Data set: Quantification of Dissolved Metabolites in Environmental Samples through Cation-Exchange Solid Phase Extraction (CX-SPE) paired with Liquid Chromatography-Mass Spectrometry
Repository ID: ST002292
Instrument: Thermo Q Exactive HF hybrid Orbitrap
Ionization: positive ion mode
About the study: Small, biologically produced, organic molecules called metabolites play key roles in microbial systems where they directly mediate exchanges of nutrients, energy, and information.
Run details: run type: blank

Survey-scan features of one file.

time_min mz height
13.21 294.874 1.7e4
13.23 144.081 1.6e4
13.25 356.881 2.1e4
13.25 378.863 1.5e4
13.26 108.045 1.6e4
13.30 184.170 1.5e4
13.31 262.901 2.0e4
13.36 352.047 1.9e4
13.38 178.993 3.4e4
13.38 340.042 2.1e4
13.38 198.149 1.5e4
13.39 181.034 7.9e4
13.41 292.877 5.1e4
13.41 230.917 4.8e4
13.41 130.958 1.9e4
13.43 200.975 2.6e4
13.46 402.017 3.0e4
13.56 137.082 1.5e4
13.57 130.098 3.5e4
13.57 144.113 3.1e4
13.57 114.103 2.5e4
13.57 540.212 1.7e4
13.59 380.875 2.5e4
13.62 432.239 1.7e4
13.64 362.024 5.8e4
13.65 120.941 1.9e4
13.67 208.934 3.5e4
13.69 322.911 2.8e4
13.69 198.965 1.7e4
13.69 220.947 1.5e4
13.70 250.892 4.9e4
13.70 193.002 4.8e4
13.70 402.884 2.6e4
13.70 202.922 2.6e4
13.72 380.901 1.7e4
13.75 162.929 1.8e4
13.77 146.926 2.1e4
13.85 222.950 2.0e4
13.89 202.934 3.6e4
13.90 318.901 3.8e4
13.90 92.071 3.6e4
13.90 226.905 3.5e4
13.90 184.920 2.8e4
13.90 268.947 2.3e4
13.90 232.912 2.2e4
13.90 210.930 1.6e4
13.90 142.948 1.6e4
13.90 370.963 1.5e4
13.92 207.018 5.2e4
13.92 305.048 1.6e4
13.92 446.847 1.5e4
13.93 296.919 3.7e4
13.93 290.884 2.7e4
13.95 246.965 3.0e4
13.95 401.888 1.8e4
13.98 194.998 1.9e4
14.05 340.883 5.7e4
14.05 186.912 3.4e4
14.07 222.879 1.5e4
14.08 164.930 2.5e4
14.10 130.098 1.6e4
14.12 170.097 1.5e4
14.14 422.870 2.0e4
14.14 107.967 1.7e4
14.15 186.953 1.8e4
14.15 216.970 1.7e4
14.18 141.984 2.1e4
14.18 200.969 1.8e4
14.20 78.956 4.7e4
14.20 194.988 2.4e4
14.23 115.965 3.0e4
14.23 114.103 2.9e4
14.32 126.970 4.2e4
14.32 335.979 1.6e4
14.33 140.986 9.5e4
14.33 436.912 1.6e4
14.37 276.962 1.8e4
14.37 232.998 1.7e4
14.37 151.050 1.6e4
14.38 304.924 5.2e4
14.38 374.912 5.0e4
14.38 492.923 2.4e4
14.38 254.980 2.2e4
14.38 414.904 1.9e4
14.38 414.930 1.7e4
14.38 524.905 1.6e4
14.38 694.916 1.6e4
14.38 328.902 1.5e4
14.40 458.053 8.7e4
14.40 262.939 4.9e4
14.40 286.958 4.9e4
14.40 388.896 4.7e4
14.40 309.974 4.0e4
14.40 465.986 2.7e4
14.40 682.030 2.1e4
14.40 324.914 2.1e4
14.40 352.929 2.0e4
14.42 366.914 8.7e4
14.42 448.959 3.5e4
14.42 284.921 3.4e4
14.42 326.906 2.7e4
14.42 542.915 1.5e4
14.42 612.873 1.5e4
14.42 578.002 1.5e4
14.43 536.166 1.6e4
14.45 156.991 8.7e4
14.45 113.108 7.7e4
14.45 99.092 6.5e4
14.45 102.067 5.9e4
14.45 130.098 5.0e4
14.45 154.098 3.2e4
14.45 139.098 2.1e4
14.45 88.088 1.7e4
14.45 100.040 1.6e4
14.47 250.025 3.1e4
14.47 480.035 2.5e4
14.47 364.935 2.5e4
14.47 486.915 2.0e4
14.47 590.890 1.7e4
14.48 358.942 4.1e4
14.48 306.921 1.8e4
14.50 139.076 1.5e4
14.53 380.924 4.6e4
14.63 346.055 4.5e4
14.63 262.913 3.9e4
14.63 302.906 2.5e4
14.63 290.908 2.4e4
14.63 172.923 2.4e4
14.65 134.967 1.0e5
14.65 196.941 8.3e4
14.65 368.037 2.4e4
14.66 268.926 2.7e4
14.68 388.875 1.6e4
14.70 487.986 1.8e4
14.71 298.880 6.9e4
14.71 310.878 4.0e4
14.71 418.830 2.8e4
14.71 120.081 1.9e4
14.71 70.041 1.9e4
14.71 141.102 1.6e4
14.71 84.081 1.5e4
14.73 276.898 9.6e4
14.73 270.885 6.6e4
14.73 96.056 4.8e4
14.73 112.062 4.6e4
14.73 396.847 3.3e4
14.73 120.056 3.1e4
14.73 376.009 3.0e4
14.73 222.880 2.4e4
14.73 97.051 2.2e4
14.73 216.095 2.2e4
14.73 106.066 2.2e4
14.73 466.004 2.1e4
14.73 145.097 1.9e4
14.73 137.082 1.8e4
14.73 254.916 1.7e4
14.73 108.045 1.7e4
14.73 217.108 1.6e4
14.73 360.868 1.5e4
14.73 139.098 1.5e4
14.73 144.081 1.5e4
14.73 141.066 1.5e4
14.75 220.887 3.3e4
14.75 338.872 2.1e4
14.75 273.147 1.7e4
14.79 346.845 3.1e4
14.79 495.958 2.7e4
14.79 498.856 1.6e4
14.79 147.055 1.6e4
14.79 180.102 1.5e4
14.81 286.866 2.3e4
14.83 524.769 5.5e4
14.83 426.802 3.9e4
14.83 591.404 2.0e4
14.83 205.948 1.8e4
14.83 482.797 1.7e4
14.83 420.878 1.6e4
14.84 473.976 1.1e5
14.84 184.949 6.3e4
14.84 207.109 5.8e4
14.84 593.926 5.3e4
14.84 304.899 3.9e4
14.84 546.752 2.6e4
14.84 644.719 2.5e4
14.84 313.144 2.4e4
14.84 406.815 2.0e4
14.84 448.784 1.7e4
14.84 615.907 1.6e4
14.86 424.849 2.5e4
14.88 98.985 1.6e4
14.88 118.117 1.6e4
14.89 335.102 2.3e4
14.89 292.015 2.1e4
14.89 504.783 1.9e4
14.91 737.730 2.1e4
14.91 179.010 2.1e4
14.92 398.812 5.4e4
14.92 105.045 4.8e4
14.92 717.909 1.7e4
14.92 293.098 1.7e4
14.92 141.091 1.6e4
14.94 217.077 7.2e4
14.95 265.004 9.1e4
14.95 252.977 9.0e4
14.95 264.884 7.0e4
14.95 104.108 5.4e4
14.95 372.927 5.2e4
14.95 622.737 4.4e4
14.95 607.870 4.3e4
14.95 248.022 3.6e4
14.95 722.864 2.8e4
14.95 727.820 2.5e4
14.95 216.079 2.0e4
14.95 103.956 1.8e4
14.95 451.994 1.8e4
14.95 695.758 1.6e4
14.95 188.129 1.5e4
14.97 272.144 1.1e5
14.97 240.906 7.6e4
14.97 340.866 7.6e4
14.97 377.882 6.9e4
14.97 497.832 6.0e4
14.97 492.877 4.8e4
14.97 617.782 4.6e4
14.97 487.921 4.3e4
14.97 384.832 4.0e4
14.97 290.073 3.8e4
14.97 602.915 3.7e4
14.97 367.972 2.6e4
14.97 732.775 2.4e4
14.97 482.965 2.2e4
14.97 455.860 1.9e4
14.97 700.714 1.9e4
14.97 638.710 1.7e4
14.97 312.041 1.7e4
14.99 158.913 5.5e4
14.99 612.826 4.8e4
14.99 235.951 2.8e4
15.00 194.085 7.9e4
15.00 252.138 4.7e4
15.00 349.118 3.7e4
15.00 580.764 2.4e4
15.00 229.200 1.7e4
15.02 278.862 1.0e5
15.02 296.046 4.8e4
15.02 742.686 2.6e4
15.02 713.875 2.2e4
15.02 263.888 1.5e4
15.02 108.081 1.5e4
15.04 460.815 5.0e4
15.04 251.992 3.1e4
15.04 518.762 3.0e4
15.04 356.023 2.0e4
15.07 144.935 4.1e4
15.07 420.794 2.2e4
15.07 393.291 1.9e4
15.09 205.947 1.6e4
15.10 426.802 5.0e4
15.10 396.926 2.2e4
15.10 448.784 2.1e4
15.10 546.751 2.0e4
15.12 166.917 4.4e4
15.12 300.844 3.8e4
15.12 322.826 2.8e4
15.13 346.845 4.9e4
15.13 276.976 3.3e4
15.15 420.878 2.3e4
15.15 342.901 1.8e4
15.15 328.844 1.6e4
15.15 145.097 1.5e4
15.17 220.887 3.8e4
15.18 180.895 8.5e4
15.18 376.009 5.1e4
15.18 498.855 1.8e4
15.18 397.991 1.6e4
15.20 405.200 4.3e4
15.20 495.958 2.7e4
15.20 245.079 2.0e4
15.20 156.949 1.9e4
15.20 276.898 1.7e4
15.22 270.885 1.1e5
15.22 105.045 5.1e4
15.22 412.816 2.4e4
15.22 198.124 2.2e4
15.25 222.879 3.2e4
15.25 86.072 1.5e4
15.33 262.872 2.2e4
15.33 360.868 2.1e4
15.38 292.036 2.1e4
15.38 289.971 2.0e4
15.43 212.033 7.1e4
15.48 193.095 2.0e4
15.56 105.045 4.6e4
15.56 130.098 1.7e4
15.66 105.045 4.6e4
15.72 198.149 1.5e4
15.82 294.952 4.3e4
15.82 135.067 1.6e4
15.82 134.097 1.5e4
15.84 97.051 1.8e4
15.84 70.041 1.5e4
15.84 144.081 1.5e4
15.87 112.062 4.1e4
15.89 166.975 4.4e4
15.91 108.045 1.6e4
15.95 120.941 1.5e4
15.99 520.838 2.0e4
16.04 397.399 1.5e4
16.07 252.026 2.8e4
16.18 105.045 5.1e4
16.18 232.912 2.2e4
16.22 200.969 2.9e4
16.22 176.140 1.7e4
16.23 214.984 3.4e4
16.25 178.987 5.7e4
16.27 207.018 7.0e4
16.28 180.982 2.4e4
16.30 184.889 2.9e4
16.31 105.045 4.2e4
16.31 224.882 1.7e4
16.31 162.907 1.5e4
16.33 141.984 2.7e4
16.33 169.002 1.8e4
16.36 139.988 7.0e4
16.36 194.998 2.5e4
16.38 230.917 5.3e4
16.38 209.013 2.6e4
16.38 222.950 2.3e4
16.40 105.045 3.8e4
16.43 186.953 3.1e4
16.43 165.991 1.7e4
16.46 193.002 6.3e4
16.46 208.935 4.7e4
16.46 105.045 4.3e4
16.46 232.998 1.6e4
16.48 164.971 2.5e4
16.48 210.930 2.2e4
16.61 126.970 4.2e4
16.61 276.962 1.9e4
16.66 105.045 4.3e4
16.66 254.980 2.4e4
16.68 112.062 4.5e4
16.68 120.056 2.9e4
16.68 108.045 1.8e4
16.69 97.051 1.6e4
16.74 105.045 4.1e4
16.74 250.025 3.5e4
16.76 421.874 1.5e4
16.78 400.888 7.9e4
16.78 278.903 3.1e4
16.78 442.860 2.2e4
16.79 133.097 3.8e4
16.94 61.042 2.6e4
16.96 105.045 4.3e4
17.10 105.045 3.8e4
17.20 105.045 3.8e4
17.24 304.900 3.3e4
17.25 322.911 5.6e4
17.25 464.842 1.6e4
17.28 266.915 3.4e4
17.33 404.859 2.4e4
17.40 105.045 3.9e4
17.42 391.961 2.1e4
17.43 244.933 4.0e4
17.43 399.892 2.1e4
17.60 113.108 1.0e5
17.60 158.986 7.1e4
17.60 115.965 6.9e4
17.60 99.092 6.9e4
17.60 155.087 6.2e4
17.60 130.098 3.6e4
17.60 144.113 2.5e4
17.60 128.118 2.5e4
17.60 145.097 1.9e4
17.60 168.113 1.7e4
17.65 105.045 3.8e4
17.68 396.917 3.4e4
17.68 401.888 1.9e4
17.76 105.045 3.5e4
17.76 212.075 3.2e4
17.88 382.878 3.3e4
17.88 216.096 2.3e4
17.88 321.914 1.6e4
17.91 105.045 3.9e4
17.96 422.870 4.4e4
17.96 344.893 3.4e4
17.96 366.875 1.8e4
18.16 212.075 3.5e4
18.22 61.042 3.0e4
18.27 152.048 1.5e4
18.35 449.338 4.9e4
18.54 105.045 3.1e4
18.60 256.059 3.7e4
18.68 97.051 1.9e4
18.68 144.081 1.7e4
18.68 721.507 1.5e4
18.70 112.062 4.2e4
18.75 140.959 3.9e4
18.76 397.398 1.5e4
18.78 105.045 3.3e4
